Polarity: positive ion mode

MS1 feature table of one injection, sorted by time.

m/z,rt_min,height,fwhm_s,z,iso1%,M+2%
128.953,13.19,1.5e1,4,-,-,-
429.320,13.19,8.1e0,3,-,-,-
108.021,13.19,4.1e0,5,-,-,-
113.015,13.20,3.0e1,6,-,-,-
241.892,13.20,2.9e1,12,-,-,-
256.915,13.20,1.6e1,6,-,-,-
117.967,13.20,1.2e1,4,-,-,-
149.953,13.20,7.1e0,3,-,-,-
126.969,13.20,5.4e0,4,-,-,-
285.907,13.20,4.1e0,6,-,-,-
154.988,13.21,1.6e1,5,-,-,-
138.979,13.21,1.2e1,3,-,-,-
102.139,13.22,5.1e0,4,-,-,-
570.470,13.23,8.1e0,6,-,-,-
101.508,13.23,1.3e1,12,-,-,-
103.958,13.23,4.1e0,4,-,-,-
101.081,13.24,1.1e1,3,-,-,-
465.379,13.24,7.8e0,4,-,-,-
113.511,13.24,5.9e0,5,-,-,-
482.409,13.26,1.0e1,6,-,-,-
101.009,13.26,7.1e0,13,-,-,-
109.522,13.26,5.1e0,6,-,-,-
113.018,13.27,2.8e1,14,-,-,-
141.001,13.27,2.4e1,3,-,-,-
186.958,13.28,1.9e1,5,-,-,-
117.961,13.28,1.1e1,9,-,-,-
213.895,13.28,7.1e0,6,-,-,-
101.009,13.28,7.1e0,13,-,-,-
108.965,13.28,5.2e0,6,-,-,-
114.985,13.28,4.1e0,4,-,-,-
100.079,13.28,4.1e0,4,-,-,-
510.290,13.28,4.1e0,4,-,-,-
165.986,13.28,2.2e1,6,-,-,-
124.965,13.28,9.1e0,4,-,-,-
145.954,13.29,2.4e1,6,-,-,-
185.989,13.29,4.5e0,5,-,-,-
110.519,13.29,4.1e0,4,-,-,-
256.922,13.30,8.1e0,3,-,-,-
174.949,13.30,2.0e0,6,-,-,-
100.963,13.31,5.1e0,9,-,-,-
